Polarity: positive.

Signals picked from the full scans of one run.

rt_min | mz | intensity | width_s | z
6.81 | 285.156 | 2.6e1 | 4 | -
6.82 | 112.962 | 1.7e1 | 6 | -
6.82 | 113.968 | 6.7e1 | 47 | -
6.83 | 112.019 | 3.3e1 | 7 | -
6.85 | 791.167 | 1.4e1 | 6 | -
6.85 | 154.996 | 1.4e1 | 3 | -
6.86 | 115.969 | 1.8e1 | 11 | -
6.89 | 130.011 | 2.2e1 | 19 | -
6.91 | 100.513 | 1.6e1 | 11 | -
6.93 | 1705.038 | 1.8e1 | 4 | -
6.94 | 158.003 | 3.4e1 | 14 | -
6.94 | 115.970 | 1.6e1 | 13 | -
6.95 | 415.142 | 2.0e1 | 2 | -
6.95 | 154.992 | 1.6e1 | 6 | -
6.96 | 271.054 | 3.5e1 | 3 | -
6.96 | 102.018 | 2.0e1 | 6 | -
6.97 | 599.264 | 7.6e1 | 5 | 1
6.98 | 128.955 | 6.2e1 | 38 | -
6.98 | 809.167 | 2.1e1 | 5 | -
6.98 | 111.985 | 1.7e1 | 6 | -
6.99 | 186.957 | 4.3e1 | 9 | -
6.99 | 112.018 | 3.3e1 | 5 | -
7.00 | 557.122 | 5.1e1 | 4 | -
7.00 | 110.023 | 2.0e1 | 21 | -
7.02 | 616.259 | 1.7e1 | 2 | -
7.02 | 329.048 | 1.5e1 | 4 | -
7.04 | 158.005 | 2.6e1 | 5 | -
7.04 | 509.094 | 1.5e1 | 3 | -
7.05 | 714.011 | 8.2e1 | 4 | -
7.07 | 141.963 | 4.3e1 | 21 | -
7.07 | 112.021 | 2.8e1 | 6 | -
7.07 | 429.976 | 2.6e1 | 5 | -
7.10 | 139.989 | 1.4e1 | 7 | -
7.13 | 360.254 | 5.1e1 | 6 | -
7.13 | 908.208 | 2.7e1 | 3 | -
7.14 | 682.363 | 6.0e1 | 3 | 1
7.14 | 346.242 | 5.5e1 | 6 | -
7.14 | 621.396 | 4.5e1 | 5 | -
7.14 | 706.321 | 2.5e1 | 4 | -
7.14 | 695.338 | 2.2e1 | 2 | -
7.14 | 107.090 | 1.6e1 | 6 | -
7.15 | 385.134 | 7.4e1 | 6 | -
7.15 | 135.117 | 2.9e1 | 5 | -
7.15 | 171.103 | 2.3e1 | 4 | -
7.15 | 622.389 | 1.9e1 | 3 | -
7.15 | 388.137 | 1.5e1 | 4 | -
7.15 | 505.320 | 6.8e1 | 6 | -
7.15 | 177.127 | 5.6e1 | 6 | -
7.15 | 307.073 | 5.2e1 | 6 | -
7.15 | 487.312 | 3.1e1 | 3 | -
7.15 | 335.155 | 1.6e1 | 5 | -
7.15 | 150.141 | 1.4e1 | 4 | -
7.16 | 159.116 | 5.0e1 | 7 | -
7.16 | 213.143 | 4.9e1 | 6 | -
7.16 | 719.327 | 1.6e1 | 3 | -
7.17 | 133.103 | 3.4e1 | 7 | -
7.17 | 1094.411 | 2.6e1 | 4 | -
7.17 | 239.173 | 1.7e1 | 5 | -
7.18 | 257.181 | 6.8e1 | 5 | -
7.18 | 692.305 | 3.4e1 | 6 | -
7.19 | 367.168 | 6.4e1 | 8 | -
7.19 | 374.270 | 6.3e1 | 2 | -
7.19 | 235.167 | 4.8e1 | 4 | -
7.19 | 315.219 | 1.6e1 | 3 | -
7.19 | 675.193 | 1.5e1 | 4 | -
7.19 | 102.022 | 1.5e1 | 4 | -
7.20 | 557.129 | 4.7e1 | 6 | -
7.20 | 368.167 | 1.7e1 | 4 | -
7.20 | 661.240 | 3.9e1 | 5 | -
7.22 | 497.111 | 7.9e1 | 6 | -
7.26 | 115.969 | 1.9e1 | 6 | -
7.26 | 159.964 | 1.9e1 | 5 | -
7.26 | 182.972 | 1.7e1 | 6 | -
7.26 | 143.965 | 1.5e1 | 5 | -
7.29 | 141.961 | 3.6e1 | 4 | -
7.29 | 112.019 | 3.6e1 | 23 | -
7.31 | 186.958 | 4.0e1 | 7 | -
7.31 | 158.002 | 3.7e1 | 9 | -
7.31 | 528.121 | 8.1e1 | 7 | -
7.35 | 226.174 | 1.4e1 | 3 | -
7.37 | 111.022 | 7.3e1 | 95 | -
7.37 | 110.021 | 2.5e1 | 23 | -
7.38 | 401.160 | 2.8e1 | 8 | -
7.38 | 139.991 | 1.8e1 | 8 | -
7.39 | 115.967 | 1.9e1 | 6 | -
7.40 | 113.968 | 6.5e1 | 17 | -
7.40 | 186.954 | 4.0e1 | 7 | -
7.41 | 100.512 | 1.6e1 | 11 | -
7.42 | 102.019 | 1.4e1 | 3 | -
7.43 | 127.039 | 1.7e1 | 3 | -
7.46 | 143.966 | 1.5e1 | 4 | -
7.48 | 130.014 | 1.9e1 | 8 | -
7.48 | 128.958 | 4.9e1 | 4 | -
7.49 | 323.069 | 4.9e1 | 5 | -
7.49 | 111.986 | 2.1e1 | 15 | -
7.50 | 285.054 | 2.3e1 | 5 | -
7.52 | 165.127 | 6.7e1 | 8 | -
7.53 | 147.118 | 5.6e1 | 7 | -
7.53 | 123.122 | 1.5e1 | 8 | -
7.53 | 115.977 | 1.5e1 | 3 | -
7.54 | 613.262 | 6.2e1 | 3 | -
7.54 | 615.261 | 3.6e1 | 4 | 1
7.55 | 387.145 | 7.5e1 | 2 | -
7.55 | 612.249 | 7.2e1 | 7 | -
7.55 | 712.343 | 6.5e1 | 2 | -
7.55 | 151.112 | 3.0e1 | 7 | -
7.55 | 710.354 | 2.5e1 | 5 | -
7.55 | 253.061 | 1.5e1 | 6 | -
7.56 | 376.285 | 5.8e1 | 4 | -
7.56 | 171.101 | 3.6e1 | 3 | -
7.56 | 253.066 | 1.8e1 | 5 | -
7.56 | 614.250 | 1.7e1 | 3 | -
7.57 | 177.124 | 8.3e1 | 7 | -
7.57 | 607.417 | 3.1e1 | 7 | -
7.57 | 308.071 | 2.4e1 | 5 | -
7.58 | 159.117 | 7.6e1 | 7 | -
7.58 | 267.057 | 5.0e1 | 7 | -
7.58 | 1100.460 | 2.8e1 | 6 | -
7.58 | 301.239 | 2.4e1 | 6 | -
7.58 | 1101.477 | 1.9e1 | 6 | 1
7.58 | 1068.506 | 1.7e1 | 6 | -
7.59 | 489.327 | 5.1e1 | 3 | -
7.59 | 125.099 | 1.6e1 | 6 | -
7.59 | 880.223 | 1.4e1 | 4 | -
7.59 | 684.427 | 5.2e1 | 5 | -
7.59 | 712.352 | 4.8e1 | 4 | -
7.59 | 128.957 | 3.8e1 | 5 | -
7.59 | 389.140 | 3.7e1 | 7 | -
7.59 | 768.254 | 1.4e1 | 5 | -
7.60 | 177.129 | 6.7e1 | 8 | -
7.60 | 111.024 | 5.5e1 | 7 | -
7.60 | 150.136 | 2.1e1 | 8 | -
7.60 | 158.007 | 2.0e1 | 3 | -
7.60 | 283.103 | 1.6e1 | 5 | -
7.60 | 139.990 | 1.6e1 | 7 | -
7.61 | 196.137 | 7.1e1 | 8 | -
7.61 | 389.148 | 3.8e1 | 5 | -
7.61 | 1045.560 | 2.5e1 | 4 | -
7.62 | 362.276 | 5.6e1 | 3 | -
7.62 | 369.180 | 4.9e1 | 8 | -
7.62 | 720.354 | 4.9e1 | 6 | -
7.62 | 167.142 | 4.3e1 | 8 | -
7.62 | 178.132 | 1.7e1 | 3 | -
7.62 | 330.252 | 1.4e1 | 2 | -
7.63 | 713.347 | 4.4e1 | 7 | -
7.63 | 171.105 | 3.0e1 | 5 | -
7.63 | 388.145 | 2.3e1 | 5 | -
7.63 | 107.089 | 2.3e1 | 8 | -
7.63 | 779.231 | 1.4e1 | 3 | 1
7.64 | 569.320 | 5.1e1 | 3 | 1
7.64 | 604.289 | 1.7e1 | 3 | -
7.66 | 119.088 | 6.7e1 | 7 | -
7.66 | 133.103 | 5.0e1 | 13 | -
7.67 | 273.076 | 4.4e1 | 7 | -
7.67 | 480.197 | 3.3e1 | 5 | -
7.68 | 237.143 | 5.5e1 | 4 | -
7.68 | 273.070 | 4.4e1 | 6 | -
7.68 | 749.252 | 3.1e1 | 4 | -
7.68 | 123.083 | 1.8e1 | 8 | -
7.70 | 105.076 | 3.3e1 | 5 | -
7.71 | 267.106 | 4.5e1 | 3 | -
7.71 | 750.243 | 4.3e1 | 4 | -
7.71 | 268.070 | 3.9e1 | 5 | -
7.71 | 115.967 | 1.5e1 | 7 | -
7.72 | 121.104 | 2.9e1 | 8 | -
7.72 | 452.193 | 2.7e1 | 5 | -
7.72 | 277.083 | 1.5e1 | 3 | -
7.75 | 1461.298 | 3.8e1 | 4 | -
7.76 | 186.956 | 3.6e1 | 3 | -
7.77 | 158.005 | 3.8e1 | 9 | -
7.77 | 139.990 | 1.8e1 | 9 | -
7.78 | 128.956 | 5.2e1 | 9 | -
7.79 | 141.962 | 3.7e1 | 15 | -
7.83 | 158.000 | 2.8e1 | 4 | -
7.84 | 141.965 | 4.4e1 | 7 | -
7.84 | 154.990 | 1.7e1 | 3 | -
7.85 | 186.960 | 4.1e1 | 3 | -
7.85 | 115.970 | 1.5e1 | 5 | -
7.86 | 111.987 | 1.9e1 | 8 | -
7.89 | 110.022 | 2.5e1 | 12 | -
7.89 | 679.219 | 1.7e1 | 4 | -
7.89 | 159.966 | 1.7e1 | 3 | -
7.91 | 602.307 | 3.4e1 | 7 | -
7.91 | 258.229 | 1.5e1 | 4 | -
7.91 | 186.955 | 4.5e1 | 3 | -
7.91 | 608.263 | 4.3e1 | 7 | -
7.92 | 112.020 | 4.1e1 | 22 | -
7.92 | 513.244 | 3.2e1 | 8 | -
7.92 | 636.182 | 2.8e1 | 4 | -
7.92 | 682.210 | 1.8e1 | 6 | -
7.92 | 130.007 | 1.5e1 | 6 | -
7.94 | 568.278 | 6.1e1 | 5 | -
7.94 | 299.231 | 3.1e1 | 5 | -
7.95 | 110.026 | 2.3e1 | 5 | -
7.96 | 283.234 | 5.3e1 | 8 | 1
7.96 | 111.985 | 2.2e1 | 5 | -
7.96 | 102.021 | 1.5e1 | 3 | -
7.96 | 145.933 | 1.3e1 | 3 | -
7.97 | 531.257 | 7.8e1 | 9 | -
7.97 | 639.196 | 6.9e1 | 9 | -
7.97 | 684.210 | 2.1e1 | 5 | 1
7.97 | 488.247 | 1.8e1 | 4 | -
7.97 | 141.962 | 4.8e1 | 9 | -
7.97 | 102.017 | 1.4e1 | 3 | -
7.98 | 607.264 | 6.9e1 | 8 | -
7.98 | 130.971 | 5.8e1 | 5 | -
7.99 | 568.282 | 6.7e1 | 8 | -
8.01 | 128.953 | 5.6e1 | 24 | -
8.01 | 565.256 | 2.4e1 | 8 | -
8.03 | 110.019 | 2.2e1 | 5 | -
8.04 | 145.930 | 1.4e1 | 7 | -
8.05 | 169.976 | 1.7e1 | 14 | -
8.07 | 115.969 | 2.3e1 | 17 | -
8.07 | 111.988 | 1.9e1 | 7 | -
8.10 | 143.957 | 1.5e1 | 4 | -
8.13 | 102.019 | 1.5e1 | 8 | -
8.14 | 149.026 | 2.0e1 | 7 | -
8.17 | 112.962 | 1.6e1 | 5 | -
8.18 | 113.968 | 6.5e1 | 19 | -
8.20 | 184.985 | 1.4e1 | 4 | -
8.21 | 154.991 | 1.6e1 | 6 | -
8.24 | 186.956 | 4.6e1 | 7 | -
8.25 | 141.961 | 4.3e1 | 9 | -
8.25 | 169.977 | 1.5e1 | 5 | -
8.25 | 115.974 | 1.4e1 | 5 | -
8.27 | 228.190 | 6.0e1 | 11 | -
8.27 | 112.020 | 4.1e1 | 13 | -
8.27 | 250.168 | 1.8e1 | 7 | -
8.30 | 100.512 | 1.6e1 | 11 | -
8.31 | 115.968 | 1.5e1 | 4 | -
8.32 | 128.955 | 6.3e1 | 26 | -
8.33 | 158.003 | 4.2e1 | 25 | -
8.35 | 100.515 | 1.6e1 | 4 | -
8.35 | 169.971 | 1.6e1 | 3 | -
8.36 | 186.953 | 4.5e1 | 4 | -
8.40 | 141.965 | 4.3e1 | 6 | -
8.43 | 158.002 | 4.4e1 | 11 | -
8.44 | 186.957 | 4.1e1 | 5 | -
8.44 | 111.988 | 2.7e1 | 10 | -
8.45 | 130.011 | 2.0e1 | 14 | -
8.45 | 184.983 | 1.6e1 | 3 | -
8.52 | 337.266 | 1.4e1 | 4 | -
8.53 | 112.020 | 4.5e1 | 21 | 1
8.55 | 128.954 | 5.5e1 | 18 | -
8.55 | 186.954 | 4.7e1 | 9 | -
8.55 | 169.976 | 2.0e1 | 7 | -
8.57 | 158.004 | 3.6e1 | 13 | -
8.58 | 139.991 | 2.3e1 | 10 | -
8.60 | 115.968 | 2.3e1 | 7 | -
8.61 | 186.959 | 4.8e1 | 4 | -
8.61 | 154.991 | 1.6e1 | 6 | -
8.62 | 111.984 | 2.3e1 | 4 | -
8.65 | 184.982 | 1.3e1 | 5 | -
8.72 | 113.968 | 6.7e1 | 20 | -
8.73 | 102.021 | 1.6e1 | 9 | -
8.73 | 274.263 | 1.4e1 | 9 | -
8.74 | 115.968 | 1.9e1 | 12 | -
8.76 | 111.986 | 2.2e1 | 13 | -
8.77 | 186.954 | 4.3e1 | 11 | -
8.78 | 112.019 | 4.4e1 | 21 | -
8.78 | 110.019 | 2.2e1 | 5 | -
8.79 | 143.960 | 1.5e1 | 3 | -
8.80 | 159.961 | 2.0e1 | 5 | -
8.80 | 154.989 | 1.7e1 | 5 | -
8.81 | 156.974 | 1.4e1 | 5 | -
8.83 | 141.958 | 3.7e1 | 5 | -
8.83 | 111.990 | 2.1e1 | 5 | -
8.83 | 139.990 | 2.0e1 | 6 | -
8.84 | 169.981 | 1.7e1 | 5 | -
8.85 | 275.189 | 4.3e1 | 3 | -
8.85 | 111.521 | 1.6e1 | 5 | -
8.85 | 334.217 | 2.1e1 | 5 | -
8.87 | 102.017 | 1.9e1 | 5 | -
8.88 | 241.878 | 1.4e1 | 6 | -
8.93 | 186.954 | 3.3e1 | 7 | -
8.93 | 130.012 | 2.3e1 | 11 | -
8.94 | 100.513 | 1.9e1 | 31 | -
8.94 | 333.184 | 1.8e1 | 3 | -
8.94 | 111.990 | 1.8e1 | 4 | -
8.95 | 184.977 | 1.4e1 | 6 | -
8.98 | 128.955 | 4.7e1 | 38 | -
8.98 | 158.003 | 4.2e1 | 16 | -
8.99 | 102.020 | 1.4e1 | 6 | -
9.00 | 159.966 | 1.4e1 | 7 | -
9.04 | 279.219 | 1.9e1 | 4 | -
9.07 | 474.221 | 5.4e1 | 7 | -
9.07 | 795.261 | 4.1e1 | 3 | -
9.07 | 186.955 | 3.8e1 | 5 | -
9.07 | 110.022 | 2.9e1 | 3 | -
9.07 | 434.226 | 1.6e1 | 6 | -
9.07 | 159.961 | 1.6e1 | 6 | -
9.09 | 267.117 | 4.9e1 | 4 | -
9.09 | 425.106 | 3.5e1 | 6 | -
9.09 | 111.524 | 1.8e1 | 10 | -
9.10 | 281.093 | 2.7e1 | 6 | -
9.10 | 1461.600 | 1.8e1 | 3 | -
9.11 | 158.001 | 3.0e1 | 11 | -
9.12 | 433.214 | 7.7e1 | 11 | -
9.12 | 141.963 | 4.5e1 | 18 | -
9.12 | 143.967 | 1.5e1 | 3 | -
9.13 | 110.020 | 2.1e1 | 4 | -
9.14 | 105.074 | 8.2e1 | 10 | 1
9.14 | 169.973 | 1.6e1 | 4 | -
9.15 | 466.193 | 3.6e1 | 11 | -
9.15 | 790.316 | 2.3e1 | 3 | -
9.16 | 121.067 | 5.3e1 | 9 | -
9.16 | 391.273 | 1.6e1 | 9 | -
9.18 | 241.878 | 1.4e1 | 14 | -
9.20 | 158.004 | 3.3e1 | 6 | -
9.21 | 143.962 | 1.9e1 | 6 | -
9.23 | 113.968 | 6.3e1 | 31 | -
9.24 | 186.953 | 4.2e1 | 5 | -
9.27 | 102.020 | 1.5e1 | 7 | -
9.27 | 156.972 | 1.5e1 | 8 | -
9.30 | 130.970 | 4.9e1 | 19 | -
9.30 | 141.961 | 4.6e1 | 13 | -
9.33 | 111.988 | 2.6e1 | 3 | -
9.34 | 111.983 | 2.4e1 | 6 | -
9.35 | 139.987 | 2.3e1 | 6 | -
9.35 | 111.520 | 1.4e1 | 4 | -
9.36 | 158.003 | 3.1e1 | 17 | -
9.36 | 110.021 | 2.8e1 | 23 | -
9.36 | 154.990 | 1.6e1 | 11 | -
9.36 | 130.007 | 1.6e1 | 4 | -
9.39 | 111.525 | 1.5e1 | 3 | -
9.40 | 115.969 | 1.8e1 | 10 | -
9.43 | 316.268 | 2.2e1 | 6 | -
9.44 | 186.953 | 3.6e1 | 6 | -
9.46 | 112.019 | 5.9e1 | 45 | -
9.46 | 100.513 | 2.5e1 | 18 | -
9.46 | 139.990 | 2.1e1 | 3 | -
9.46 | 130.012 | 1.8e1 | 13 | -
9.47 | 111.989 | 2.3e1 | 3 | -
9.51 | 143.965 | 1.9e1 | 7 | -
9.53 | 186.949 | 4.2e1 | 6 | -
9.54 | 113.968 | 5.6e1 | 59 | -
9.55 | 169.977 | 2.2e1 | 7 | -
9.57 | 102.018 | 1.4e1 | 4 | -
9.58 | 141.961 | 3.9e1 | 5 | -
9.60 | 139.989 | 2.5e1 | 5 | -
9.61 | 128.954 | 4.6e1 | 22 | -
9.61 | 115.967 | 2.4e1 | 10 | -
9.63 | 275.193 | 2.2e1 | 3 | -
9.64 | 186.958 | 4.8e1 | 9 | -
9.64 | 130.969 | 4.8e1 | 22 | -
9.65 | 130.015 | 1.9e1 | 3 | -
9.67 | 111.524 | 1.7e1 | 13 | -
9.71 | 100.513 | 2.1e1 | 6 | -
9.75 | 139.989 | 2.4e1 | 7 | -
9.75 | 275.190 | 1.7e1 | 5 | -
9.76 | 1179.513 | 2.7e1 | 7 | -
9.76 | 943.597 | 1.7e1 | 5 | -
9.78 | 1191.250 | 1.8e1 | 5 | -
9.78 | 1179.783 | 1.8e1 | 7 | -
9.78 | 943.814 | 1.5e1 | 6 | -
9.79 | 944.023 | 1.7e1 | 5 | -
9.81 | 145.935 | 1.4e1 | 7 | -
9.82 | 128.952 | 3.6e1 | 5 | -
9.82 | 953.215 | 1.7e1 | 7 | -
9.83 | 112.960 | 1.4e1 | 11 | -
9.85 | 139.992 | 1.8e1 | 5 | -
9.85 | 111.989 | 1.7e1 | 6 | -
9.85 | 111.526 | 1.3e1 | 5 | -
9.89 | 158.001 | 3.1e1 | 15 | -
9.90 | 111.521 | 1.6e1 | 13 | -
9.91 | 183.080 | 4.6e1 | 9 | -
9.94 | 115.970 | 2.3e1 | 13 | -
9.98 | 139.988 | 2.4e1 | 11 | -
9.99 | 186.957 | 3.8e1 | 21 | -
9.99 | 130.008 | 1.8e1 | 5 | -
10.00 | 130.010 | 1.9e1 | 21 | -
10.01 | 128.954 | 4.2e1 | 27 | -
10.01 | 111.526 | 2.0e1 | 13 | -
10.01 | 143.960 | 1.8e1 | 4 | -
10.02 | 446.230 | 5.9e1 | 5 | -
10.02 | 130.969 | 4.4e1 | 24 | -
10.02 | 102.021 | 1.6e1 | 6 | -
10.03 | 110.022 | 2.7e1 | 27 | -
10.06 | 461.248 | 4.7e1 | 7 | -
10.06 | 416.191 | 3.1e1 | 10 | -
10.06 | 437.167 | 3.0e1 | 6 | -
10.07 | 318.285 | 7.2e1 | 11 | -
10.07 | 112.020 | 6.6e1 | 34 | -
10.07 | 158.002 | 3.8e1 | 12 | -
10.07 | 102.018 | 1.7e1 | 3 | -
10.08 | 112.018 | 5.5e1 | 11 | -
10.09 | 141.962 | 4.0e1 | 22 | -
10.11 | 115.967 | 2.2e1 | 4 | -
10.12 | 139.989 | 2.4e1 | 4 | -
10.13 | 184.984 | 1.9e1 | 8 | -
10.14 | 446.233 | 3.9e1 | 4 | -
10.15 | 143.962 | 1.7e1 | 3 | -
10.16 | 115.971 | 1.9e1 | 11 | -
10.17 | 110.021 | 3.0e1 | 6 | -
10.18 | 186.956 | 3.4e1 | 6 | -
10.20 | 141.967 | 4.3e1 | 5 | -
10.22 | 135.117 | 2.1e1 | 6 | -
10.24 | 115.966 | 2.1e1 | 14 | -
10.24 | 404.321 | 1.7e1 | 5 | -
10.25 | 110.024 | 2.9e1 | 2 | -
